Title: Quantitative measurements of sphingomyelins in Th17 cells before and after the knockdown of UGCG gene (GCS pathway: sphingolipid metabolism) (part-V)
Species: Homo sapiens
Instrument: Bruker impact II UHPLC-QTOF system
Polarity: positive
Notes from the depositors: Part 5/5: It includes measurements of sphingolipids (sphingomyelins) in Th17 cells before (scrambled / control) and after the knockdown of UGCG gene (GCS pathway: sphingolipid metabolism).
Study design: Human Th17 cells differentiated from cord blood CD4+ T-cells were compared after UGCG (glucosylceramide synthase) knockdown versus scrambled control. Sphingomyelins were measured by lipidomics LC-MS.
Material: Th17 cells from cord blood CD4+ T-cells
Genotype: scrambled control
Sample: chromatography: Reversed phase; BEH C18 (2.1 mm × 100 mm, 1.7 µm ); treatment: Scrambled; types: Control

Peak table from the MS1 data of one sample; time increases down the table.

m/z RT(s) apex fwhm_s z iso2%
283.260 181 1.7e3 35 - -
536.386 181 1.4e3 9 2 -
520.334 181 1.3e3 7 - -
355.243 181 1.3e3 8 - -
463.340 181 1.2e3 8 2 -
485.351 181 1.2e3 6 2 -
349.292 181 9.2e2 6 - -
324.360 181 8.4e2 3 - -
406.269 181 8.1e2 5 - -
720.484 181 7.5e2 7 - -
256.261 181 2.8e3 5 1 -
578.434 181 2.3e3 5 2 -
732.443 181 2.1e3 5 1 -
378.291 181 1.8e3 6 - -
864.619 181 1.2e3 6 1 -
815.372 181 8.9e2 4 1 -
322.292 181 7.5e2 10 - -
414.318 182 3.0e3 5 1 -
820.594 182 2.0e3 5 1 -
514.374 182 1.7e3 10 2 -
736.516 182 1.5e3 7 1 -
492.361 182 1.5e3 12 2 -
397.294 182 1.3e3 7 - -
580.412 182 1.0e3 10 2 -
299.196 182 9.4e2 8 - -
676.459 182 7.7e2 7 1 -
333.261 183 2.2e3 7 - -
227.199 183 2.1e3 10 - -
692.490 183 1.5e3 8 1 -
388.321 183 1.3e3 5 - -
350.287 183 1.2e3 8 - -
413.263 183 9.0e2 10 - -
352.243 183 3.5e3 9 - -
356.199 183 2.1e3 5 - -
340.225 183 1.8e3 6 1 -
648.464 183 1.8e3 6 1 -
470.348 183 1.8e3 9 2 -
349.248 183 1.6e3 8 1 -
318.243 183 1.5e3 4 - -
688.416 183 1.4e3 5 1 -
